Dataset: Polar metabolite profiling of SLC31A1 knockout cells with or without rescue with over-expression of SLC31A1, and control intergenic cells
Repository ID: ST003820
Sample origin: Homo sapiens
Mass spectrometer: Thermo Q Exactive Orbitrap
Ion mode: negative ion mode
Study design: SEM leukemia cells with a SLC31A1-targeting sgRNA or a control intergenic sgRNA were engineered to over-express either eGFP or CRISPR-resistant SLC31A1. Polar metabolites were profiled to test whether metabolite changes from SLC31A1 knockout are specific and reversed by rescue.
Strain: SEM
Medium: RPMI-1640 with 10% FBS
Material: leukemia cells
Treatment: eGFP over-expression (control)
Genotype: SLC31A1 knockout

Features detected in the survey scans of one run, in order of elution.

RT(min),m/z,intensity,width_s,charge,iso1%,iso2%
8.33,289.018,6.7e5,13,-,-,-
8.33,293.032,5.6e5,15,-,-,-
8.33,404.951,5.6e5,8,-,-,-
8.33,164.039,5.2e5,11,-,-,-
8.33,214.929,3.0e5,10,-,-,-
8.35,373.070,4.1e6,8,1,10,-
8.35,275.022,1.0e6,14,-,-,-
8.35,343.059,3.9e5,8,-,-,-
8.35,353.090,3.4e5,11,-,-,-
8.36,136.892,1.8e6,5,-,-,-
8.36,365.084,1.5e6,11,1,25,-
8.36,300.977,1.1e6,10,-,-,-
8.36,372.073,1.1e6,6,-,-,-
8.36,335.073,8.8e5,8,-,-,-
8.36,305.025,6.8e5,14,-,-,-
8.36,135.019,6.3e5,14,-,-,-
8.36,233.939,4.7e5,5,-,-,-
8.36,297.046,3.9e5,6,-,-,-
8.36,154.996,3.6e5,10,-,-,-
8.36,302.033,3.5e5,22,-,-,-
8.38,332.043,2.4e6,20,-,-,-
8.38,375.085,1.4e6,7,1,14,-
8.38,96.978,1.3e6,8,-,-,-
8.38,344.079,1.2e6,8,-,-,-
8.38,344.968,9.4e5,7,-,-,-
8.38,117.019,8.4e5,6,-,-,-
8.38,322.047,7.3e5,14,-,-,-
8.38,109.041,7.2e5,11,-,-,-
8.38,123.902,6.9e5,11,-,-,-
8.38,242.012,4.0e5,15,-,-,-
8.38,153.031,3.9e5,24,-,-,-
8.38,292.036,3.6e5,5,-,-,-
8.38,333.063,3.5e5,9,-,-,-
8.38,325.095,3.2e5,8,-,-,-
8.41,181.072,1.1e6,14,-,-,-
8.41,157.062,1.0e6,10,-,-,-
8.41,167.021,9.4e5,13,-,-,-
8.41,367.099,6.2e5,4,-,-,-
8.41,641.016,4.8e5,6,-,-,-
8.41,374.088,4.6e5,6,-,-,-
8.41,88.988,3.7e5,16,-,-,-
8.41,133.019,3.6e5,10,-,-,-
8.44,304.048,3.9e6,15,-,-,-
8.44,334.059,1.4e6,9,1,15,-
8.44,664.119,1.3e6,11,1,19,-
8.44,178.844,7.1e5,10,-,-,-
8.44,335.016,5.6e5,6,-,-,-
8.44,229.959,5.1e5,10,-,-,-
8.44,371.029,3.6e5,11,-,-,-
8.45,389.067,4.1e5,8,-,-,-
8.46,338.062,4.0e6,16,-,-,-
8.46,211.001,1.8e6,11,-,-,-
8.46,279.068,1.6e6,5,-,-,-
8.46,172.955,8.3e5,14,-,-,-
8.46,180.842,7.3e5,11,-,-,-
8.46,234.955,7.1e5,20,-,-,-
8.46,157.012,6.0e5,10,-,-,-
8.46,309.082,6.0e5,11,-,-,-
8.49,338.078,3.0e6,9,-,-,-
8.49,197.808,2.9e6,14,-,-,-
8.49,311.068,2.7e6,12,-,-,-
8.49,195.811,2.3e6,14,-,-,-
8.49,167.045,1.9e6,10,-,-,-
8.49,329.073,1.3e6,11,-,-,-
8.49,199.805,1.2e6,13,-,-,-
8.49,293.049,1.2e6,7,-,-,-
8.49,134.988,1.2e6,16,-,-,-
8.49,185.969,8.1e5,10,-,-,-
8.49,274.038,6.0e5,8,-,-,-
8.49,453.087,5.4e5,10,-,-,-
8.52,313.023,3.4e6,10,1,7,-
8.52,341.018,2.9e6,11,-,-,-
8.52,279.069,2.2e6,5,-,-,-
8.52,321.044,2.0e6,10,-,-,-
8.52,147.030,1.9e6,24,-,-,-
8.52,192.988,1.3e6,11,-,-,-
8.52,343.034,1.0e6,8,-,-,-
8.52,291.034,9.8e5,5,-,-,-
8.52,163.017,8.1e5,8,-,-,-
8.52,322.002,7.9e5,5,-,-,-
8.52,243.030,5.4e5,13,-,-,-
8.52,101.004,5.3e5,8,-,-,-
8.52,307.072,4.9e5,6,-,-,-
8.52,295.012,4.3e5,5,-,-,-
8.52,452.090,4.0e5,6,-,-,-
8.52,324.063,3.4e5,6,-,-,-
8.52,323.008,3.3e5,3,-,-,-
8.52,459.046,3.1e5,5,-,-,-
8.52,395.174,3.1e5,3,-,-,-
8.53,418.996,3.0e5,10,-,-,-
8.54,135.023,1.9e6,13,-,-,-
8.54,271.067,1.5e6,10,-,-,-
8.54,349.039,1.1e6,9,-,-,-
8.54,135.072,1.1e6,13,-,-,-
8.54,380.986,1.0e6,30,-,-,-
8.54,303.052,1.0e6,14,-,-,-
8.54,351.055,9.4e5,12,-,-,-
8.54,279.180,5.3e5,7,-,-,-
8.57,117.019,2.6e6,14,-,-,-
8.57,307.033,1.2e6,5,-,-,-
8.57,299.062,1.2e6,8,-,-,-
8.57,423.077,9.1e5,9,-,-,-
8.57,305.051,6.5e5,7,-,-,-
8.57,450.075,4.6e5,6,-,-,-
8.57,306.903,3.3e5,5,-,-,-
8.57,274.038,3.2e5,3,-,-,-
8.59,339.063,1.0e6,15,-,-,-
8.59,369.013,5.8e5,11,-,-,-
8.59,422.080,3.0e5,10,-,-,-
8.59,276.987,4.1e6,3,-,-,-
8.59,247.027,3.9e6,4,-,-,-
8.59,350.975,2.7e6,9,-,-,-
8.59,625.950,2.7e6,9,1,41,-
8.59,494.891,2.5e6,4,-,-,-
8.59,416.947,2.2e6,4,-,-,-
8.59,244.027,2.1e6,13,-,-,-
8.59,262.062,1.6e6,8,-,-,-
8.59,232.051,1.5e6,5,-,-,-
8.59,332.031,1.4e6,5,-,-,-
8.59,98.743,1.2e6,10,-,-,-
8.59,427.940,1.2e6,6,-,-,-
8.59,321.985,1.1e6,6,-,-,-
8.59,530.868,1.1e6,6,-,-,-
8.59,395.176,1.1e6,4,-,-,-
8.59,295.886,1.1e6,8,-,-,-
8.59,532.865,1.0e6,6,-,-,-
8.59,246.030,1.0e6,4,-,-,-
8.59,363.975,9.5e5,6,-,-,-
8.59,365.053,9.2e5,6,-,-,-
8.59,426.954,7.8e5,10,-,-,-
8.59,366.986,7.0e5,5,-,-,-
8.59,451.071,6.4e5,8,-,-,-
8.59,527.026,6.3e5,5,-,-,-
8.59,245.015,6.3e5,5,-,-,-
8.59,297.885,6.0e5,8,-,-,-
8.59,357.031,5.5e5,10,-,-,-
8.59,366.971,5.0e5,24,-,-,-
8.59,293.069,4.8e5,8,-,-,-
8.59,393.984,4.7e5,8,-,-,-
8.59,76.763,4.7e5,10,-,-,-
8.62,203.037,3.9e6,8,-,-,-
8.62,383.027,3.1e6,5,-,-,-
8.62,327.057,2.5e6,6,-,-,-
8.62,322.047,1.7e6,4,-,-,-
8.62,294.052,1.6e6,6,-,-,-
8.62,261.042,1.5e6,6,-,-,-
8.62,274.025,1.5e6,8,-,-,-
8.62,293.032,1.4e6,8,-,-,-
8.62,325.059,1.4e6,6,-,-,-
8.62,291.053,1.3e6,5,-,-,-
8.62,297.046,7.8e5,8,-,-,-
8.62,394.009,7.5e5,9,-,-,-
8.62,262.038,6.5e5,2,-,-,-
8.62,296.885,5.6e5,6,-,-,-
8.62,292.997,5.3e5,6,-,-,-
8.62,353.090,4.2e5,6,-,-,-
8.62,245.125,4.0e5,5,-,-,-
8.62,362.054,4.0e5,10,-,-,-
8.62,292.036,3.9e5,5,-,-,-
8.62,130.957,3.8e5,6,-,-,-
8.64,381.011,1.8e6,5,-,-,-
8.64,382.031,1.4e6,5,-,-,-
8.64,413.038,8.1e5,6,-,-,-
8.64,380.015,7.6e5,4,-,-,-
8.64,441.033,6.0e5,6,-,-,-
8.64,461.004,5.2e5,6,-,-,-
8.64,231.032,4.5e5,8,-,-,-
8.65,411.022,3.1e6,5,-,-,-
8.65,141.031,2.8e6,8,-,-,-
8.65,161.026,2.2e6,19,-,-,-
8.65,323.079,2.1e6,5,-,-,-
8.65,229.035,1.5e6,5,-,-,-
8.65,410.025,1.4e6,5,-,-,-
8.65,240.003,1.3e6,5,-,-,-
8.65,134.889,1.2e6,14,-,-,-
8.65,217.035,1.0e6,19,-,-,-
8.65,334.058,1.0e6,4,-,-,-
8.65,324.880,8.4e5,8,-,-,-
8.65,298.886,8.3e5,7,-,-,-
8.65,360.988,6.9e5,6,-,-,-
8.65,220.983,6.6e5,5,-,-,-
8.65,127.999,6.5e5,16,-,-,-
8.65,276.053,6.5e5,3,-,-,-
8.65,229.959,6.4e5,5,-,-,-
8.65,222.062,5.9e5,10,-,-,-
8.65,268.801,5.9e5,6,-,-,-
8.65,350.078,5.3e5,6,-,-,-
8.65,318.987,5.2e5,17,-,-,-
8.65,290.033,5.0e5,6,-,-,-
8.65,409.006,4.5e5,5,-,-,-
8.65,489.000,4.4e5,6,-,-,-
8.65,259.046,4.3e5,8,-,-,-
8.65,627.947,4.3e5,6,-,-,-
8.65,260.046,3.6e5,6,-,-,-
8.65,270.014,3.4e5,5,-,-,-
8.65,353.053,3.3e5,5,-,-,-
8.65,338.928,3.1e5,3,-,-,-
8.65,322.083,3.1e5,6,-,-,-
8.67,351.074,1.2e6,8,-,-,-
8.67,262.057,1.0e6,4,-,-,-
